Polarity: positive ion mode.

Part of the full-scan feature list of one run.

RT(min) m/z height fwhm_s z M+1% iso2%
8.68 159.964 1.6e1 3 - - -
8.68 140.996 1.4e1 10 - - -
8.68 147.968 8.1e0 5 - - -
8.69 154.995 3.9e1 11 - - -
8.73 142.972 1.8e1 3 - - -
8.73 303.891 1.5e1 6 - - -
8.73 145.928 1.4e1 5 - - -
8.75 171.993 1.5e1 3 - - -
8.75 127.972 9.1e0 3 - - -
8.76 186.960 5.4e1 28 - - -
8.76 149.953 1.0e1 6 - - -
8.79 111.520 2.6e1 27 - - -
8.79 184.982 2.1e1 4 - - -
8.79 110.019 3.7e1 37 - - -
8.80 201.008 2.6e1 10 - - -
8.80 115.964 2.1e1 7 - - -
8.80 137.987 1.0e1 9 - - -
8.81 156.987 8.5e0 4 - - -
8.82 165.987 1.3e1 3 - - -
8.83 158.005 1.3e1 6 - - -
8.83 176.979 7.8e0 4 - - -
8.84 145.934 1.9e1 5 - - -
8.84 149.957 9.1e0 6 - - -
8.85 112.961 2.1e1 3 - - -
8.85 199.998 8.2e0 5 - - -
8.86 241.889 2.7e1 9 - - -
8.86 143.960 1.9e1 5 - - -
8.87 156.969 1.6e1 5 - - -
8.87 130.006 7.1e0 4 - - -
8.88 153.982 1.0e1 7 - - -
8.89 159.969 1.6e1 4 - - -
8.90 154.997 2.4e1 6 - - -
8.93 113.014 1.2e1 14 - - -
8.94 114.976 8.6e0 2 - - -
8.95 109.026 7.1e0 4 - - -
8.95 149.022 7.1e0 5 - - -
8.95 137.995 7.1e0 4 - - -
8.97 140.995 1.2e1 5 - - -
8.99 139.988 3.1e1 5 - - -
8.99 115.969 2.7e1 11 - - -
8.99 112.518 1.3e1 7 - - -
9.00 169.979 1.9e1 7 - - -
9.00 159.965 1.5e1 8 - - -
9.00 147.968 8.7e0 4 - - -
9.01 105.073 4.9e1 14 - - -
9.01 121.066 3.1e1 9 - - -
9.01 267.126 2.2e1 3 - - -
9.01 425.142 1.6e1 9 - - -
9.02 409.159 5.1e1 8 1 26 -
9.02 102.091 2.5e1 10 - - -
9.03 474.253 4.7e1 4 - - -
9.03 155.000 2.6e1 5 - - -
9.03 114.969 1.9e1 6 - - -
9.04 105.070 4.3e1 6 - - -
9.04 466.222 3.4e1 11 - - -
9.04 126.971 7.1e0 4 - - -
9.05 145.934 1.5e1 8 - - -
9.05 137.989 8.1e0 3 - - -
9.06 111.980 3.0e1 3 - - -
9.06 115.966 1.9e1 3 - - -
9.07 154.995 2.8e1 7 - - -
9.07 243.894 1.0e1 5 - - -
9.07 124.959 7.1e0 4 - - -
9.08 258.892 1.2e1 7 - - -
9.10 111.983 2.8e1 3 - - -
9.11 112.519 1.6e1 5 - - -
9.11 165.991 1.2e1 3 - - -
9.12 488.274 1.0e1 3 - - -
9.12 112.961 1.9e1 7 - - -
9.12 124.964 8.1e0 6 - - -
9.13 186.962 5.3e1 9 - - -
9.13 475.252 1.2e1 6 - - -
9.14 143.955 1.4e1 3 - - -
9.14 140.998 1.4e1 4 - - -
9.14 100.014 9.1e0 6 - - -
9.14 107.073 7.1e0 2 - - -
9.15 139.987 2.8e1 9 - - -
9.15 115.966 2.6e1 10 - - -
9.17 241.886 2.5e1 11 - - -
9.17 419.227 2.4e1 6 - - -
9.18 474.258 3.7e1 7 - - -
9.18 171.993 1.4e1 6 - - -
9.18 130.014 1.0e1 6 - - -
9.18 144.988 7.1e0 4 - - -
9.18 111.985 2.5e1 4 - - -
9.19 186.958 4.6e1 3 1 10 -
9.19 169.977 1.9e1 7 - - -
9.19 488.273 1.0e1 6 - - -
9.20 159.966 1.9e1 5 - - -
9.21 433.249 3.1e1 10 - - -
9.21 114.972 1.5e1 6 - - -
9.22 389.189 1.4e1 4 - - -
9.22 369.182 1.1e1 3 - - -
9.23 154.994 3.5e1 4 - - -
9.23 184.988 2.6e1 4 - - -
9.23 404.209 1.8e1 4 - - -
9.23 158.001 1.8e1 5 - - -
9.23 121.066 2.4e1 5 - - -
9.27 258.891 1.3e1 7 - - -
9.27 185.988 8.1e0 3 - - -
